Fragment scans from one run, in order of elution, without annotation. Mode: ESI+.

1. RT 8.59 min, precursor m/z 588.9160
strong (>30%): 227.201
medium (5-30%): 87.045 89.061 125.136 133.087 200.174 228.206 289.210 352.248 585.427 586.046 586.433
weak (<5%): 85.101 102.076 135.122 171.100 189.123 199.169 201.112 219.123 221.134 271.201 284.818 303.820 305.244 309.194 311.286 366.270 435.389 469.296 503.176 585.914

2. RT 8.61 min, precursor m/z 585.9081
strong (>30%): 227.201
medium (5-30%): 87.043 199.173 228.206 255.233 582.404 585.911
weak (<5%): 96.085 109.105 133.092 183.175 206.142 283.260 284.255 293.709 311.314 367.240 399.232 464.341 487.333 582.858 583.456

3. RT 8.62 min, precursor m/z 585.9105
strong (>30%): 227.201
medium (5-30%): 133.082 199.140 199.165 228.207 585.911
weak (<5%): 81.073 86.061 89.066 97.100 102.077 172.113 221.144 255.231 265.160 274.925 293.206 387.760 523.406 565.386 582.410 583.414

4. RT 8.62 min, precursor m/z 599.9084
strong (>30%): 227.200
medium (5-30%): 89.058 118.102 121.065 123.122 155.147 183.177 192.107 199.170 200.119 203.125 213.149 225.187 228.200 257.172 261.173 271.209 279.185 279.284 345.222 349.186 399.232 553.431 580.536 596.423 596.589 596.925
weak (<5%): 133.086 133.104 139.071 166.131 171.136 209.159 221.139 301.704 586.452

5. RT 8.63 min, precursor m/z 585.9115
strong (>30%): 227.200
medium (5-30%): 133.084 199.169 228.203 255.232 583.419 585.907
weak (<5%): 166.128 229.214 283.277 329.315 333.186 507.289 549.478 552.316 582.380 582.878 584.358 584.410

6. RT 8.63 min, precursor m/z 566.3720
strong (>30%): 227.199 566.375
medium (5-30%): 145.103 179.066 199.168 201.104 228.197 255.233 282.280 289.253 310.312 311.309 312.330 461.846 533.808 563.906
weak (<5%): 115.100 133.084 153.123 172.055 173.152 178.116 215.165 221.140 265.161 291.225 302.698 309.325 331.144 339.328 377.235 440.660 531.434 564.414

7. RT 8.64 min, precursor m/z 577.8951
strong (>30%): 227.199
medium (5-30%): 88.933 199.170 228.202 255.234 334.247 339.326 340.335 516.336 575.384
weak (<5%): 87.045 115.113 123.082 147.115 183.136 207.205 226.112 231.203 256.216 257.922 273.966 279.187 289.019 299.060 301.195 353.258 355.242 438.786 521.296 558.490 563.449

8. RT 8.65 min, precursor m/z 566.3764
strong (>30%): 227.202 566.372
medium (5-30%): 228.204 282.282 310.313 563.896 564.389
weak (<5%): 89.061 98.986 117.095 133.085 165.094 166.134 175.104 183.170 229.212 265.165 281.284 282.343 311.289 318.058 495.835 561.704 563.379 564.427

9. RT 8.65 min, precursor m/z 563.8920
strong (>30%): 227.201
medium (5-30%): 85.104 87.046 117.091 176.159 177.110 228.207 279.188 282.275 363.290 560.389 561.325 561.537 563.895
weak (<5%): 83.088 89.063 95.088 115.078 147.115 199.168 218.098 219.123 232.130 284.267 309.324 323.253 327.343 328.281 329.348 335.246 421.002 546.182 561.007 561.204

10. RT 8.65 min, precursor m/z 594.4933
strong (>30%): 227.200 339.326
medium (5-30%): 89.061 117.092 131.062 145.090 154.109 166.166 178.103 181.205 194.122 195.147 196.214 197.135 206.098 215.164 244.212 249.183 281.243 283.263 287.144 309.191 310.315 311.308 327.339 340.326 384.742 419.000 473.318 534.228 543.047 577.480 578.475 591.425 592.372 592.446

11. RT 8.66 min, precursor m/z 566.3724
strong (>30%): 227.201 566.373
medium (5-30%): 228.203 563.894
weak (<5%): 109.104 115.112 133.067 165.093 183.176 199.170 255.235 257.175 278.133 282.250 282.275 283.261 309.279 309.321 310.313 311.293 323.206 355.749 491.009 538.281 544.869 551.467 555.885 563.410 564.336 564.394 564.855

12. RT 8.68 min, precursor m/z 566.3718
strong (>30%): 227.200 566.375
medium (5-30%): 283.261 310.309
weak (<5%): 83.086 87.043 88.047 133.085 159.202 175.096 175.131 176.137 183.175 199.172 228.204 269.143 282.278 284.266 287.270 311.323 333.192 389.242 389.670 519.374 532.248 563.374 563.898 564.397

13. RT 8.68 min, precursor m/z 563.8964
strong (>30%): 227.201 282.276
medium (5-30%): 171.137 183.175 184.182 199.168 228.199 255.230 283.276 310.315 345.223 561.317 561.372 563.897
weak (<5%): 151.093 157.129 201.168 208.974 280.193 284.277 289.258 310.377 464.808 523.270 556.337 561.424 562.346

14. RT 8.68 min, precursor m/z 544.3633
strong (>30%): 227.201 544.360
medium (5-30%): 117.090 133.085 175.135 177.114 255.230 441.262 479.343 494.417 541.532
weak (<5%): 87.045 89.060 125.141 195.186 203.140 211.216 215.142 228.204 331.216 343.154 442.893 446.181 447.294 498.456 510.022 525.437

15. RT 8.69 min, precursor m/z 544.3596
strong (>30%): 227.202 544.359
medium (5-30%): 117.089 133.087 199.170 208.882 228.205 255.234
weak (<5%): 89.060 95.083 97.105 99.082 110.106 123.065 162.909 165.091 165.160 173.155 183.170 186.121 211.197 219.125 223.234 226.959 227.172 279.187 287.955 315.310 345.721 529.375 531.140 541.248

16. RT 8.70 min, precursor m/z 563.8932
strong (>30%): 227.202
medium (5-30%): 81.032 87.044 116.072 117.094 171.145 177.140 199.171 214.158 228.204 247.172 251.044 257.203 273.175 279.163 282.283 283.220 283.257 299.303 310.282 310.314 328.338 333.200 407.309 442.295 461.817 561.331 561.494 561.878 562.333 563.894

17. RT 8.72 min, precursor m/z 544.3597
strong (>30%): 227.203 544.361
medium (5-30%): 171.140 175.144 199.169 255.235 283.265 541.549
weak (<5%): 81.034 87.043 99.078 101.094 103.041 133.089 157.122 200.109 227.155 257.235 265.038 300.067 302.180 311.294 322.212 323.697 333.152 484.678 488.342 527.506 542.235 542.377

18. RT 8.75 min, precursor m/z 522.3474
strong (>30%): 522.352
medium (5-30%): 190.901 227.197 228.204 411.204
weak (<5%): 89.060 157.120 199.113 227.929 255.237 305.245 312.291 325.277 372.292 441.793 456.352 464.299 483.003 509.334 517.893 519.220 520.346 520.402 520.588

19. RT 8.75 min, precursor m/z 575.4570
strong (>30%): 171.139 199.171 227.201 255.230
medium (5-30%): 99.086 117.097 128.115 139.037 145.085 151.039 162.909 169.120 172.144 193.085 199.128 200.173 228.917 255.259 256.235 264.278 300.283 339.239 345.279 387.327 407.299 533.484 543.433 572.419 573.353 573.434 573.486
weak (<5%): 199.937 228.200 356.804

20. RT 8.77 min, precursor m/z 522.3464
strong (>30%): 89.061 227.200 522.350
medium (5-30%): 85.065 133.085 161.137 171.131 180.914 190.911 199.168 219.139 221.127 222.034 223.069 227.119 229.205 270.284 283.266 285.232 285.804 299.062 348.192 353.262 358.809 364.340 432.357 433.427 461.358 463.302 519.334 520.589

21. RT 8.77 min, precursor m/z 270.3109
strong (>30%): 123.044 140.148 169.055 205.198 233.193 268.232

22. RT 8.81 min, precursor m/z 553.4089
strong (>30%): 553.409
medium (5-30%): 296.257 551.370
weak (<5%): 86.097 87.042 117.089 125.023 133.087 145.083 175.130 193.133 198.018 198.908 199.173 201.173 227.205 268.299 283.281 284.260 285.006 301.001 304.025 311.297 312.303 368.707 406.277 408.256 439.079 455.727 501.260 517.429 529.367 549.443 550.617 551.035 551.513

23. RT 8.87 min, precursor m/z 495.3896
strong (>30%): 98.984 267.174 435.361
medium (5-30%): 133.087 195.115 206.962 225.818 269.180 283.170 309.107 389.282 419.311 421.243 436.320 436.365 437.374 457.342 459.375 493.238 493.331 493.555
weak (<5%): 113.131 121.017 203.125 209.121 236.112 328.152 329.139 383.820 459.466 479.279 481.371

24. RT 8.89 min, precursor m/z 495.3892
strong (>30%): 98.985
medium (5-30%): 80.954 116.998 126.038 251.050 267.173 283.173 457.341 477.313 492.556 493.361 493.554
weak (<5%): 80.974 214.219 256.231 270.294 383.289 435.380 436.357 462.366 478.295 493.498

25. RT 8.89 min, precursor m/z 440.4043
strong (>30%): 438.504
medium (5-30%): 100.993 109.102 111.077 135.107 170.124 177.128 178.988 203.189 215.182 231.209 231.922 254.196 259.239 401.800
weak (<5%): 129.070 165.167 201.161 207.177 282.236 327.227 373.799

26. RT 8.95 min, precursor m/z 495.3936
strong (>30%): 98.984
medium (5-30%): 99.079 111.119 116.991 121.102 162.904 242.288 267.185 273.203 435.323 435.366 437.369 438.406 457.305 457.346 475.291 478.465 493.217 493.545 495.389
weak (<5%): 270.320 284.817 286.806

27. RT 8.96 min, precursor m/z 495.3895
strong (>30%): 98.985
medium (5-30%): 116.995 212.127 267.164 284.202 435.359 439.491 457.343
weak (<5%): 89.061 99.080 173.021 289.146 325.196 365.164 371.792 383.319 430.349 475.392 477.828 493.227 493.339 493.535

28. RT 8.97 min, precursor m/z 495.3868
strong (>30%): 98.985 435.359
medium (5-30%): 85.031 109.104 116.994 133.081 203.127 236.237 267.166 268.170 272.280 298.966 361.172 385.802 435.305 436.362 457.347 465.371 492.555
weak (<5%): 327.201 437.379 458.324 475.373 478.463 493.225 493.387 493.543

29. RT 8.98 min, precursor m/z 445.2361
strong (>30%): 93.074 271.078 372.293 443.329
medium (5-30%): 81.071 117.094 121.097 123.078 136.049 183.066 265.191 301.221 399.239 409.076 430.085

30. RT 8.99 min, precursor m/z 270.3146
strong (>30%): 270.318
medium (5-30%): 135.877 198.152
weak (<5%): 85.100

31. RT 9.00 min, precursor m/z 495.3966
strong (>30%): 98.986
medium (5-30%): 87.042 116.996 171.135 190.903 240.271 267.170 268.169 283.170 318.787 435.350 436.358 457.348 458.352 493.558
weak (<5%): 89.060 157.120 175.132 229.066 252.230 270.320 296.289 318.285 325.237 387.237 437.053 437.219 461.194

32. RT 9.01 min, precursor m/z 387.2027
strong (>30%): 387.199
medium (5-30%): 341.197 385.197 385.254 385.357

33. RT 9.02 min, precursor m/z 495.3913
strong (>30%): 98.984 435.362 457.348
medium (5-30%): 85.102 87.049 116.991 119.081 145.091 151.131 224.218 239.154 240.114 255.230 267.174 268.158 286.183 295.820 326.055 329.077 435.314 475.391 477.385 493.235

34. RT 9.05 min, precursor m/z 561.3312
strong (>30%): 282.280 310.313
medium (5-30%): 117.090 281.298 283.287 299.306 309.330 327.342 559.375 561.325
weak (<5%): 227.201 311.320 541.249 558.417 559.507

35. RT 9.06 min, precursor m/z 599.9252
strong (>30%): 87.045 227.201 255.229 599.922
medium (5-30%): 81.032 81.072 85.102 89.054 117.086 119.092 124.080 137.109 168.074 191.905 197.006 197.022 353.251 452.773 478.540 557.351 563.505 583.260 591.395 597.176 597.422 597.466 597.928 598.286

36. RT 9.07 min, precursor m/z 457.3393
strong (>30%): 457.340
medium (5-30%): 98.987 137.014 258.097 399.142 455.329
weak (<5%): 87.046 171.096 289.168 293.171 411.273 452.502 455.395

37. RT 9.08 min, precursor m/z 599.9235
strong (>30%): 227.200 255.230 599.928
medium (5-30%): 83.085 85.100 87.042 90.977 145.081 159.141 166.100 175.135 177.116 179.990 182.086 189.073 189.112 190.899 200.130 208.908 210.069 212.212 225.078 228.206 233.184 256.232 279.188 312.249 315.306 385.832 388.758 519.360 580.214 581.454 596.932 597.321 597.437

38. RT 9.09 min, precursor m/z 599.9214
strong (>30%): 87.046 227.203 255.232 597.451 599.920
medium (5-30%): 100.075 101.095 123.114 137.105 165.119 166.102 175.134 228.199 229.006 240.879 243.195 281.039 353.063 367.249 371.236 386.740 387.284 403.250 437.245 451.294 470.338 486.814 497.070 557.280 593.587 596.427 596.890 597.412 598.402

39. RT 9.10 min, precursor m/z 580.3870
strong (>30%): 580.388
medium (5-30%): 81.032 95.087 227.198 255.232 282.280 578.422
weak (<5%): 85.102 89.058 117.093 118.096 184.210 186.132 200.115 209.136 215.148 225.830 256.239 283.265 296.262 310.333 331.741 411.744 462.412 466.296 512.370 533.421 559.873 562.160 562.513 563.545 578.867

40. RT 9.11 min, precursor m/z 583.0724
strong (>30%): 580.389 580.894
medium (5-30%): 81.033 117.090 215.148 233.172 255.234 310.313 331.204 580.247 581.390
weak (<5%): 115.073 214.127 215.120 224.177 228.084 256.213 284.266 320.947 409.774 447.298 558.030

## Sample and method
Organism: Homo sapiens
Mass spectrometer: maXis impact HD
Extract: 90% ethanol-water
Material: stool (fecal swab)
Method: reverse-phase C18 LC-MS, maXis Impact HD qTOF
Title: American Gut Phase 1 - Metabolomics
Keywords: human, stool, fecal, metabolome
MassIVE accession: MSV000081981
